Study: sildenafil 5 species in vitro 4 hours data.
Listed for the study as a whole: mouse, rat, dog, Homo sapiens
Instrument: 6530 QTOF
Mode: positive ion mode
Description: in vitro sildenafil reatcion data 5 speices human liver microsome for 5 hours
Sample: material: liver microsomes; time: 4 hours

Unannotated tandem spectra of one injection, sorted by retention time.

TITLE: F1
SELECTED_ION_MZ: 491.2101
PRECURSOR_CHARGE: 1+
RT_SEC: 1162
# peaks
  100.0965|117
  121.0631|69
  167.0766|97
  190.8985|34
  196.0736|32
  229.1059|56
  234.9093|51
  268.1309|54
  269.1416|67
  282.1051|41
  283.1166|437
  284.1240|250
  285.1079|77
  296.1129|50
  297.1273|77
  311.1504|679
  312.1570|999
  313.1612|294
  325.1776|35
  327.1603|60
  331.0957|53
  332.0856|90
  336.1444|62
  349.0919|97
  364.1077|45
  365.0900|85
  365.1579|54
  377.1242|194
  378.1339|61
  379.1241|91
  380.1073|61
  391.1429|73
  395.3415|31
  404.1387|382
  405.1449|175
  491.2094|99
$$$$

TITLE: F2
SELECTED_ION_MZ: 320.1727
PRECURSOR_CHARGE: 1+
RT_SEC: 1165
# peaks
  100.0463|871
  101.0505|303
  101.9490|254
  101.9872|66
  102.0764|65
  106.0614|68
  112.9699|223
  114.8978|177
  116.9227|323
  126.9425|269
  132.8547|207
  132.9013|44
  139.0723|999
  140.9604|47
  145.9997|278
  155.8792|53
  157.0230|104
  162.9622|125
  166.0270|74
  169.8868|46
  172.8629|148
  172.9362|53
  177.8629|96
  180.8488|46
  184.9025|136
  198.9355|136
  202.9140|646
  202.9820|74
  203.1202|45
  209.8410|75
  223.0896|54
  239.8325|52
  294.1021|84
$$$$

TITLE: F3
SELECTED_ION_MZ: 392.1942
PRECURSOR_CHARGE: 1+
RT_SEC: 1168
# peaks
  100.0475|999
  110.9758|72
  113.0695|124
  136.0812|129
  154.0544|40
  167.0317|243
  200.1022|122
  220.8896|231
  283.1937|48
  299.3215|49
  300.7100|40
  333.6603|49
  343.2751|41
$$$$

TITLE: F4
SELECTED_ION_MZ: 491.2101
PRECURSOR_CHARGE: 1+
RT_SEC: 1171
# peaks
  100.0952|297
  104.0563|102
  109.0247|73
  127.0374|97
  159.0669|74
  218.8667|132
  233.0658|59
  237.0781|73
  249.0715|206
  255.1302|179
  269.0908|129
  269.1297|58
  282.1123|125
  283.1164|867
  283.8713|81
  296.1187|70
  299.1122|126
  310.1416|115
  311.1472|705
  312.1664|999
  326.1666|129
  330.0851|136
  338.1966|106
  350.8209|138
  351.1070|91
  357.8902|86
  357.9227|57
  375.1231|71
  376.1046|78
  377.1289|175
  377.8324|101
  378.1379|108
  404.1403|609
  405.1395|117
  406.1339|173
  419.8447|63
$$$$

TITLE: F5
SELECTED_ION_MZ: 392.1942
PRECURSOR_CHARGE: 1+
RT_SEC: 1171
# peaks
  100.0462|999
  100.0784|178
  100.9718|89
  101.9640|28
  122.0328|28
  136.0592|91
  137.0636|261
  148.9864|72
  175.2062|36
  180.8177|61
  181.2340|44
  183.0730|28
  184.1977|28
  187.0539|160
  197.0842|176
  202.9021|40
  202.9407|45
  205.8744|125
  216.7881|28
  217.9022|28
  232.1119|34
  286.7688|100
  286.8046|85
  307.0717|37
  310.3376|36
  311.2538|39
$$$$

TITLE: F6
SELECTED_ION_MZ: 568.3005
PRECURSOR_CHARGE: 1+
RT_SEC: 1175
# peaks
  115.0366|935
  125.0604|788
  143.0728|507
  143.8348|121
  158.0385|759
  158.0807|146
  209.0488|626
  209.0908|202
  222.9426|177
  244.0098|129
  270.1209|822
  285.2106|121
  294.1773|564
  304.0978|180
  378.7492|999
  378.9785|196
  427.4062|145
  431.1067|268
  436.1610|121
  500.1597|123
  508.9396|124
  517.2178|811
  553.7300|122
$$$$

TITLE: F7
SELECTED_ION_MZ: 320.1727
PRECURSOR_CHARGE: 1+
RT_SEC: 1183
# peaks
  100.0495|999
  100.1198|29
  101.1198|65
  119.9486|38
  123.9756|49
  125.0627|60
  130.9911|52
  131.0082|44
  133.0978|82
  133.1326|33
  144.9189|89
  155.0871|270
  170.0306|54
  171.0689|39
  173.1055|50
  173.8949|55
  173.9347|43
  174.1317|60
  175.0478|225
  183.8083|28
  268.9278|27
  276.6927|40
  295.0684|27
$$$$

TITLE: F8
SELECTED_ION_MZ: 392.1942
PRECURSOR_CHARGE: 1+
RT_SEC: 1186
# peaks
  100.0476|999
  121.0258|206
  121.0577|57
  125.0625|44
  135.0289|172
  136.9507|42
  147.1423|42
  151.8877|49
  168.9271|90
  170.1158|427
  170.1998|67
  173.0434|320
  173.0894|66
  189.0699|90
  212.8875|476
  225.0312|41
  262.8416|50
  292.8502|197
  292.9459|91
  297.9270|49
  303.1123|77
  303.1464|59
  304.2245|42
  304.3542|42
  307.3593|41
  310.9229|51
  366.7641|74
  386.6636|41
$$$$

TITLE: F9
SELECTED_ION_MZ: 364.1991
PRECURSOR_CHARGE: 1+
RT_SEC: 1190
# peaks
  100.0487|999
  101.0633|280
  102.0276|67
  107.8978|56
  113.1088|68
  114.9465|136
  123.0375|265
  123.8577|91
  132.8997|344
  141.1022|222
  150.9686|170
  160.9642|100
  177.1050|111
  184.8513|134
  197.1679|57
  202.9087|315
  202.9856|61
  215.8937|168
  215.9377|56
  220.9046|500
  232.8857|126
  233.1872|118
  233.2337|146
  233.2733|56
  239.2383|112
  275.8303|351
  275.9100|67
  279.6980|56
  304.1542|67
  323.0794|67
  350.7289|57
  352.0596|67
$$$$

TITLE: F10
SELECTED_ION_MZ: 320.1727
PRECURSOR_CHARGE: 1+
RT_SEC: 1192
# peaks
  100.0486|999
  100.0998|21
  101.0061|33
  105.0311|191
  105.8923|22
  120.9864|61
  121.0353|29
  125.0561|147
  128.8716|75
  128.8905|66
  130.8895|24
  131.0792|54
  144.9162|25
  155.8016|26
  158.9317|45
  176.0799|58
  182.9166|66
  202.9140|107
  226.9257|24
  233.1421|28
  253.1472|113
  258.8459|172
  258.8955|37
  268.1867|21
  270.2076|21
  297.0877|29
$$$$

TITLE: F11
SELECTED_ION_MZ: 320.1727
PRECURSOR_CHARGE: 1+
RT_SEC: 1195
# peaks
  100.0481|999
  101.0529|300
  102.0515|495
  105.9703|131
  111.8913|145
  117.0634|89
  124.9207|49
  125.0696|188
  128.9462|125
  140.9147|77
  144.8390|67
  144.9216|122
  144.9507|51
  156.9984|111
  175.0109|170
  176.9047|90
  180.8715|162
  202.9082|105
  214.8636|309
  214.9169|61
  217.8842|147
  240.8334|158
  240.9864|49
  243.1774|65
  244.8780|42
  244.9194|51
  273.2824|58
  297.8430|44
  312.2014|61
$$$$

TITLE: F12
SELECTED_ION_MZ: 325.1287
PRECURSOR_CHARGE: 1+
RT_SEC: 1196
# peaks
  132.8949|61
  136.8709|109
  158.9910|257
  176.8837|175
  190.0831|321
  190.1441|79
  195.1395|49
  200.9193|73
  202.9184|999
  202.9897|137
  204.9095|649
  220.9165|501
  226.8568|49
  232.8975|49
  260.8669|146
  264.9622|59
  304.8738|50
  316.7623|61
$$$$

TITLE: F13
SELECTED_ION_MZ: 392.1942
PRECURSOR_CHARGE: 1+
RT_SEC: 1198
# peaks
  100.0503|999
  101.0491|154
  133.0987|113
  149.0069|119
  174.0884|81
  175.9682|115
  176.2025|21
  190.9558|27
  196.7662|28
  205.0584|70
  205.9899|34
  212.8625|82
  212.9117|20
  220.9209|28
  258.2955|20
  276.9308|52
  277.0571|49
$$$$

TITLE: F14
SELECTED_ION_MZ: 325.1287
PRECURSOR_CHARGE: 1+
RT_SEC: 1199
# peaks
  107.0562|53
  123.0466|77
  123.0895|107
  127.0669|38
  134.9636|58
  135.1104|120
  148.9516|46
  160.0126|140
  186.1921|45
  202.9052|453
  208.1500|999
  224.9004|280
  275.0929|46
  280.8953|129
  283.7044|38
  283.8223|46
$$$$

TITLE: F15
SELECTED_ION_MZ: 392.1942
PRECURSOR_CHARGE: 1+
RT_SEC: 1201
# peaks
  100.0470|999
  100.1055|87
  103.0569|832
  108.1000|65
  140.0042|419
  140.0486|55
  143.0834|385
  143.1191|168
  159.1982|54
  179.1286|55
  186.9210|199
  186.9610|103
  196.9218|165
  211.1085|111
  220.0879|56
  225.7816|58
  239.0308|72
  243.1305|142
  294.3411|54
  311.1180|256
  336.3212|54
  345.8466|54
  365.3404|56
  369.7301|65
  379.4465|65
$$$$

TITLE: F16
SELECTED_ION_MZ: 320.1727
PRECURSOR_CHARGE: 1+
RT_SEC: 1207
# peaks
  100.0485|557
  100.0846|78
  101.0535|334
  106.9729|78
  107.1143|46
  109.0244|418
  115.0586|473
  115.1068|55
  120.9636|240
  121.9821|48
  125.0572|82
  160.9966|67
  194.0377|47
  198.9244|71
  202.9073|999
  207.8385|47
  219.8459|43
  229.2875|40
  233.0195|48
  272.2605|256
  289.9384|62
  290.8503|43
$$$$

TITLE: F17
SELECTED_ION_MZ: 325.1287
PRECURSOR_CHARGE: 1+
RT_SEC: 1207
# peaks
  105.0705|209
  120.8830|61
  122.0143|60
  131.0894|600
  141.9777|120
  156.9929|265
  157.9890|62
  165.8315|51
  175.7886|43
  180.8805|171
  182.0235|79
  197.1040|307
  197.1435|77
  199.1566|53
  202.9027|999
  202.9937|53
  203.0795|60
  204.1973|45
  204.9074|162
  236.8866|191
  264.8780|256
  271.8742|44
  284.2076|45
  310.9610|43
$$$$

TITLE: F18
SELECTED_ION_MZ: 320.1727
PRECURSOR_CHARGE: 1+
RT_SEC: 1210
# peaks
  100.0490|999
  100.0815|214
  100.9666|141
  101.0441|399
  102.9549|71
  112.9004|254
  114.9889|794
  118.0929|92
  121.0418|61
  125.0716|82
  125.1630|54
  125.8727|108
  139.0779|267
  139.1170|81
  161.0164|54
  163.1152|92
  168.0846|465
  173.0968|171
  174.8864|81
  179.9556|204
  187.0186|121
  202.9090|313
  213.9319|71
  220.9186|165
  250.2491|64
  267.2781|61
  272.2820|112
  282.8659|62
  283.2322|61
  285.0801|88
  303.7051|61
$$$$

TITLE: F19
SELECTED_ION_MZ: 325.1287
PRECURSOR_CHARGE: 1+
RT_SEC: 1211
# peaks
  107.0239|80
  107.0454|58
  107.1084|55
  108.0661|98
  116.0749|262
  117.0086|999
  120.8846|195
  120.9521|209
  124.9613|56
  128.9646|66
  151.1903|54
  162.9059|608
  164.9028|99
  165.1172|76
  169.0917|174
  172.2169|54
  172.8561|90
  176.9607|277
  177.0467|399
  177.1277|87
  184.9114|394
  202.9131|695
  214.8828|168
  220.8806|80
  220.9195|425
  232.0857|65
  244.8696|362
  245.8855|572
  275.0819|58
$$$$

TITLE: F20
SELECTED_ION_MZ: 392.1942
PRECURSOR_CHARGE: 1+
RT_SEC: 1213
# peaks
  100.0548|999
  102.0334|105
  125.0738|168
  128.0638|381
  131.0002|716
  135.0482|168
  135.1337|331
  153.8953|432
  154.9011|210
  157.0105|152
  166.0786|528
  173.8585|129
  202.9878|554
  203.0486|257
  233.8393|364
  248.7797|105
  287.3496|110
  292.8702|127
  293.1442|169
  305.0820|106
  330.7993|110
  357.4259|554
  368.8995|226
$$$$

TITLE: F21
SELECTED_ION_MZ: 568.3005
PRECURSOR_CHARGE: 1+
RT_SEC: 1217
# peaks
  100.0482|999
  100.1144|104
  110.9725|229
  125.0615|64
  134.1252|137
  138.9105|50
  142.8567|77
  147.0754|384
  171.8861|92
  197.1277|55
  197.7806|225
  217.7755|55
  258.0744|55
  290.2600|55
  293.1621|93
  323.2249|73
  325.1228|205
  325.2154|69
  351.1311|51
  353.1188|236
  384.8845|66
  429.7927|113
  431.1542|65
  484.8410|49
  550.2160|74
  552.2628|47
$$$$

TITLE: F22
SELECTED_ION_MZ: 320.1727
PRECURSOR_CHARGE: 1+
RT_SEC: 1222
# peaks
  100.0481|999
  100.1101|80
  101.1275|36
  125.0664|221
  125.1144|50
  132.9092|85
  140.9101|78
  146.0953|290
  151.0073|42
  155.0206|135
  157.1764|64
  158.1526|50
  174.1039|52
  186.9193|42
  202.9044|438
  212.8735|234
  213.0266|94
  224.1404|36
  256.8173|113
  278.0349|44
  280.0638|46
  291.1824|38
$$$$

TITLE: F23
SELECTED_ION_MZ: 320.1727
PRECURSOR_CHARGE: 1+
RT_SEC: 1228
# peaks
  100.0480|999
  100.1089|31
  103.0778|20
  114.0677|23
  114.8681|54
  136.9153|74
  136.9728|105
  137.0091|31
  150.9974|79
  154.0271|20
  155.0289|169
  155.0791|54
  167.8947|27
  172.8619|97
  184.8938|156
  192.8975|20
  202.0135|20
  203.7874|31
  210.9206|55
  212.8615|42
  259.2705|31
  290.0552|31
$$$$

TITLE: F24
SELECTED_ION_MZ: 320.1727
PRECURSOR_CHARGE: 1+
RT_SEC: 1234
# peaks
  100.0437|934
  100.1393|241
  101.0461|55
  107.8621|73
  122.9464|127
  122.9896|73
  125.0595|999
  126.9853|536
  127.0195|120
  128.0537|547
  136.9863|97
  140.9198|412
  140.9560|434
  144.9070|126
  202.1682|110
  202.9116|629
  211.7688|63
  214.8752|311
  220.9200|242
  220.9454|200
  223.0446|94
  235.1298|117
  254.9777|66
  265.8110|65
  279.1924|147
  283.1235|308
  283.2236|85
  285.8684|84
$$$$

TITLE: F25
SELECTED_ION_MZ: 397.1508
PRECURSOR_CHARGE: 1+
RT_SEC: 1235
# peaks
  108.0423|289
  108.0705|107
  119.0856|624
  122.9325|108
  133.0663|127
  148.0248|197
  148.0526|143
  153.9017|543
  165.0599|115
  174.1114|470
  174.1757|89
  181.1035|730
  184.8512|110
  190.7977|107
  196.9680|214
  215.8715|999
  232.1383|107
  232.8647|488
  235.9601|151
  236.1411|161
  301.6687|98
  325.1281|502
$$$$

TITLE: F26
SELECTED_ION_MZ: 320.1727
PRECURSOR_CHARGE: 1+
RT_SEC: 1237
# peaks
  100.0156|80
  100.0514|999
  103.0310|222
  114.9483|529
  115.0286|59
  121.0584|315
  125.0521|528
  125.1467|172
  139.0897|135
  140.9556|202
  148.0115|58
  152.9561|454
  152.9934|118
  156.8925|197
  168.0727|67
  168.9202|101
  170.9071|90
  184.9050|98
  198.2304|68
  198.8416|60
  201.9198|230
  202.9086|154
  220.9114|376
  264.0997|102
  291.2338|129
  294.7833|58
  305.3140|59
$$$$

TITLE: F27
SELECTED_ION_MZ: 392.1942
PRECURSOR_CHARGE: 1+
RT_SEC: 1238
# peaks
  100.0459|294
  101.0531|336
  113.8391|59
  115.0074|67
  125.0101|49
  145.0904|78
  145.8506|44
  160.1181|434
  160.1785|61
  166.0994|276
  177.0660|82
  178.9834|74
  183.0846|98
  199.7968|149
  216.8993|65
  241.0797|449
  245.1831|52
  249.8555|523
  254.0798|311
  254.7818|51
  255.0919|487
  256.0976|999
  256.2675|59
  264.2451|50
  269.1239|344
  278.1106|287
  279.0591|280
  283.1133|642
  285.1290|247
  285.7226|58
  299.1053|589
  332.1014|50
  332.1664|57
  335.0723|311
  348.0659|172
  364.1087|71
$$$$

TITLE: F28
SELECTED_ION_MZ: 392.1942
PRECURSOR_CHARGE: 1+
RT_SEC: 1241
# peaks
  100.0490|999
  108.9058|60
  136.0547|330
  140.8928|133
  140.9320|28
  148.0498|45
  166.0990|321
  167.1051|78
  169.1063|177
  186.0740|200
  190.8293|28
  209.9655|33
  228.0438|26
  232.8070|24
  244.1068|37
  250.2085|24
  254.0785|56
  256.0952|47
  265.1035|47
  268.0850|257
  269.1076|84
  272.1379|33
  274.8281|242
  281.0959|220
  283.0866|42
  299.1124|615
  299.2135|51
  300.1179|70
  321.2198|24
  334.9802|61
  344.9241|34
  365.1140|90
  381.4005|28
$$$$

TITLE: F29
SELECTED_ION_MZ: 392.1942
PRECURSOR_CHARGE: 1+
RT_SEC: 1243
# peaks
  100.0496|999
  101.0523|166
  123.0771|139
  125.0635|114
  128.0559|161
  128.1108|50
  136.0424|73
  148.0650|64
  150.0631|165
  155.0544|51
  185.0846|63
  196.9750|76
  198.0615|103
  199.1072|127
  214.1068|63
  216.9009|115
  219.1373|58
  228.1054|169
  239.1251|81
  250.9008|259
  254.0785|104
  255.0823|261
  255.1349|80
  256.1016|277
  268.0748|64
  269.1134|88
  277.1635|59
  282.0926|78
  283.1135|491
  284.1393|50
  297.1008|141
  297.1404|233
  299.1144|98
  300.1186|371
  335.0703|96
  364.0976|88
$$$$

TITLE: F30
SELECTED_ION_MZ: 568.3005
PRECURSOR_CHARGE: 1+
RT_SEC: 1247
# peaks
  100.0463|999
  100.1083|31
  104.8747|24
  131.0717|34
  146.1301|24
  157.0252|39
  163.9131|34
  219.2140|29
  225.1467|122
  242.0266|29
  269.1706|78
  283.7430|24
  300.3213|25
  316.0704|63
  322.8034|25
  393.7174|30
  399.1328|60
  413.9720|31
  417.6984|29
  424.0165|25
  436.6732|25
  448.2190|41
  467.1921|54
  480.7260|29
  490.2410|26
  492.7236|24
  525.6719|30
  545.2226|34
  545.8644|29
  552.2311|56
$$$$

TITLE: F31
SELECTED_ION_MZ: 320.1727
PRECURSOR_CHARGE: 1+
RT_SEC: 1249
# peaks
  100.0504|999
  100.1056|70
  101.9985|60
  102.0536|136
  119.0822|303
  120.0091|50
  124.1412|59
  125.0579|410
  125.0902|62
  132.9230|72
  148.9672|184
  154.9339|460
  159.1128|779
  168.1024|68
  171.0645|246
  193.1056|223
  193.1520|59
  202.9068|50
  210.8036|49
  213.8528|68
  220.0879|49
  222.9697|128
  252.2591|49
  258.1050|161
  305.9742|49
  308.8363|52
$$$$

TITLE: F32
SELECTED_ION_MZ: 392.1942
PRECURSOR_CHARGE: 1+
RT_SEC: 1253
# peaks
  100.0467|974
  101.0493|429
  111.0417|242
  115.0365|381
  120.0635|273
  123.0473|117
  136.0596|541
  146.9891|109
  152.8772|108
  155.0695|256
  157.0352|151
  166.0912|292
  185.0796|548
  186.0545|210
  186.0875|140
  186.9271|225
  187.0787|160
  194.0867|276
  198.0649|346
  212.0760|209
  226.0866|193
  227.0857|279
  253.0515|300
  254.0833|532
  255.0963|999
  256.0840|134
  269.1350|142
  274.8384|453
  283.1171|217
  284.1228|836
  286.1318|238
  299.1144|847
  322.0308|150
  335.0622|183
  364.1184|110
  364.9175|175
$$$$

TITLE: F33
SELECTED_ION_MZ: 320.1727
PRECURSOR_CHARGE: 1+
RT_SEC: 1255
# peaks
  100.0476|999
  109.0308|439
  109.0749|83
  111.0845|119
  126.0622|185
  128.0770|178
  142.9235|185
  145.0238|311
  150.9824|585
  170.8898|59
  185.8949|72
  187.0040|50
  188.0990|77
  202.9077|732
  202.9668|108
  204.0841|50
  213.8675|133
  216.8857|263
  216.9641|91
  220.9200|79
  276.2239|60
$$$$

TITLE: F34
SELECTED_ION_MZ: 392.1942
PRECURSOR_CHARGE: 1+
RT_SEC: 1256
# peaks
  100.0490|413
  109.8868|165
  124.0531|287
  125.0231|114
  137.0537|312
  137.9222|334
  138.0857|109
  159.0395|114
  163.0798|153
  167.8678|239
  185.0680|192
  186.8883|356
  198.8930|134
  201.0454|444
  213.0692|185
  216.9152|115
  232.8789|229
  236.0814|295
  240.0645|114
  241.0943|362
  243.8944|179
  251.0721|297
  254.0779|525
  255.1140|655
  256.1113|375
  257.0576|103
  265.0966|205
  266.0716|140
  283.1177|572
  285.1188|207
  288.7816|119
  294.8530|140
  299.1199|999
  334.0418|206
  335.1100|159
  364.0964|116
$$$$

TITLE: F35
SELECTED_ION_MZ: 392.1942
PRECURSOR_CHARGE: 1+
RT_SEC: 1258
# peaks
  100.0488|805
  109.0959|106
  121.0266|594
  132.0427|123
  135.0113|261
  137.0612|198
  138.9814|136
  164.9632|243
  166.0956|132
  183.0905|92
  192.0867|108
  197.0901|154
  201.0098|101
  211.0517|266
  225.0527|194
  226.0843|377
  230.1299|168
  234.8369|234
  239.1381|255
  240.0926|333
  254.0735|237
  255.0854|91
  256.0993|444
  265.1116|91
  266.1049|90
  268.1037|114
  269.0980|103
  270.0686|94
  283.1236|999
  284.1184|144
  299.1111|138
  299.1634|99
  300.1220|214
  363.1009|131
  365.2219|118
  366.1142|134
$$$$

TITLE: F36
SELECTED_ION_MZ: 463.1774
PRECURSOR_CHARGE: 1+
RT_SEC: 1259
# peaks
  136.0472|52
  146.0569|52
  166.0969|44
  167.1098|23
  170.0693|32
  174.0936|30
  180.8610|122
  201.1509|100
  222.9154|25
  225.1350|28
  227.0982|29
  233.1241|34
  239.0970|67
  254.0807|119
  255.1113|191
  282.1013|45
  283.1208|999
  284.1280|191
  296.1275|130
  297.1321|28
  299.1130|204
  311.1487|172
  311.2423|21
  312.1444|35
  331.0891|34
  333.0996|41
  346.8447|35
  361.1226|91
  364.1047|23
  365.0894|67
  392.1404|93
  393.1187|116
  394.1395|60
$$$$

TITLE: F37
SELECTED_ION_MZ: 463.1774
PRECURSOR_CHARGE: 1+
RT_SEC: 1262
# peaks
  106.0215|115
  166.1018|162
  173.0766|85
  195.9893|84
  198.0744|58
  208.0812|61
  210.0776|63
  211.0555|79
  214.9687|63
  223.0741|53
  223.1358|63
  226.0778|57
  227.1013|52
  240.3030|53
  254.0851|50
  255.1223|347
  267.0921|78
  273.0228|62
  279.1121|62
  282.1080|79
  283.1202|999
  284.1219|281
  284.8473|73
  285.1297|159
  286.1409|93
  289.8030|74
  294.1313|52
  299.1124|257
  311.1616|209
  312.1526|173
  313.1734|60
  329.8459|91
  364.1099|60
  365.0837|142
  365.7667|49
  393.1095|55
$$$$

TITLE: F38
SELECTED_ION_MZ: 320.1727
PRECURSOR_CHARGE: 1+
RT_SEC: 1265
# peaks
  100.0481|999
  100.0902|160
  109.0288|149
  109.0586|67
  115.0585|180
  118.0762|241
  123.0092|92
  126.0365|41
  142.9253|296
  144.9096|84
  147.9661|54
  182.9787|43
  202.9155|369
  220.9128|107
  220.9576|62
  231.2667|58
  232.8625|99
  258.0539|99
  286.2073|49
  300.9781|49
  313.2478|275
$$$$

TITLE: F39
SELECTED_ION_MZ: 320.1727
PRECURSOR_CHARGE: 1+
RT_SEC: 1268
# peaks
  100.0489|999
  101.1269|86
  103.9739|70
  109.0484|78
  114.9960|70
  117.0122|61
  138.0514|52
  138.0717|69
  156.9681|259
  157.1042|129
  157.1320|103
  158.0745|233
  171.0671|167
  175.1243|370
  176.9538|247
  177.1125|70
  178.9832|60
  184.8968|181
  202.9011|242
  203.1924|123
  229.8672|60
  256.8210|55
  284.9977|54
  306.1855|138
  312.9832|60
$$$$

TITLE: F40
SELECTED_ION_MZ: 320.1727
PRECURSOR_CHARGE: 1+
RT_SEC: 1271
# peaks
  100.0467|999
  106.0639|91
  114.9732|46
  117.0387|206
  120.9581|568
  120.9992|63
  148.0892|48
  151.0410|57
  166.1192|46
  176.0541|206
  176.0923|63
  180.0047|108
  180.8529|47
  190.0419|92
  190.1102|72
  202.9056|466
  203.1447|63
  203.9615|90
  205.9365|54
  220.9190|172
  220.9583|102
  221.2699|81
  226.9090|66
  248.9065|117
  292.1287|156
$$$$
